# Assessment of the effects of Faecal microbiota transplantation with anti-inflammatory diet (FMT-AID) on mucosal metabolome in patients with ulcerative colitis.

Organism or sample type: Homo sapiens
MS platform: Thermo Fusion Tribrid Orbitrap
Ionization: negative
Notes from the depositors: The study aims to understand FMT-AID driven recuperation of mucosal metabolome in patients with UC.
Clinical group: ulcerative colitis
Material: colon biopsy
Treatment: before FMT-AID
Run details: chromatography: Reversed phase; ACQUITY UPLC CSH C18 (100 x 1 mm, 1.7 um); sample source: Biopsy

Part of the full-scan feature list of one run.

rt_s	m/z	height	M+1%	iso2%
761	176.884	8.0e3	-	-
763	136.892	3.5e4	-	-
763	165.894	1.8e4	-	-
763	125.873	1.8e4	-	-
765	163.897	4.6e4	-	-
765	90.994	4.6e4	-	-
765	205.840	4.1e4	-	-
765	221.843	3.7e4	-	-
765	134.866	3.1e4	-	-
765	112.999	1.4e4	-	-
765	304.526	1.1e4	-	-
765	617.959	1.0e4	-	-
765	112.972	9.2e3	-	-
765	174.931	7.6e3	-	-
766	265.851	7.3e4	-	-
766	255.822	5.7e4	-	-
766	134.865	5.0e4	-	-
766	207.837	4.2e4	-	-
766	167.837	4.0e4	-	-
766	217.866	3.9e4	-	-
766	315.833	3.5e4	-	-
766	169.833	3.5e4	-	-
766	325.537	2.1e4	-	-
766	462.067	2.0e4	-	-
766	164.836	1.0e4	-	-
766	174.961	9.5e3	-	-
766	231.881	8.7e3	-	-
766	137.899	8.4e3	-	-
766	99.045	7.3e3	-	-
766	649.082	6.9e3	-	-
768	215.869	6.4e4	-	-
768	209.834	1.5e4	-	-
768	121.904	1.1e4	-	-
768	182.046	7.1e3	-	-
770	116.931	1.7e4	-	-
770	153.868	1.5e4	-	-
770	155.866	1.1e4	-	-
772	171.832	1.4e4	-	-
772	187.874	1.3e4	-	-
774	197.808	1.5e4	-	-
774	221.852	7.8e3	-	-
775	172.868	1.2e4	-	-
775	497.569	9.2e3	-	-
775	223.849	8.8e3	-	-
777	91.013	4.4e4	-	-
777	90.995	2.3e4	-	-
777	667.093	2.0e4	-	-
777	223.840	7.7e3	-	-
777	136.910	6.9e3	-	-
779	652.082	7.9e3	-	-
779	375.844	6.8e3	-	-
781	154.975	1.6e4	-	-
781	628.070	1.3e4	-	-
781	171.832	9.9e3	-	-
781	221.082	8.3e3	-	-
781	139.015	7.8e3	-	-
781	233.878	7.5e3	-	-
782	140.012	8.3e3	-	-
782	240.081	7.3e3	-	-
784	173.539	5.0e4	-	-
784	146.923	3.0e4	-	-
784	155.071	8.0e3	-	-
786	89.025	1.7e4	-	-
786	185.875	1.2e4	-	-
786	170.944	1.0e4	-	-
786	361.872	6.9e3	-	-
788	112.999	2.0e4	-	-
788	136.863	1.6e4	-	-
788	105.019	7.4e3	-	-
791	89.026	1.5e4	-	-
791	489.572	1.1e4	-	-
791	112.004	9.0e3	-	-
795	154.919	9.6e3	-	-
797	154.975	1.5e4	-	-
797	96.961	8.0e3	-	-
801	90.995	2.6e4	-	-
801	259.910	7.6e3	-	-
802	388.874	7.1e3	-	-
806	112.999	1.7e4	-	-
808	91.235	9.1e3	-	-
809	91.013	4.2e4	-	-
813	390.874	7.0e3	-	-
815	116.929	1.9e4	-	-
815	96.961	8.5e3	-	-
817	91.013	2.6e4	-	-
817	114.056	8.2e3	-	-
824	88.988	7.2e3	-	-
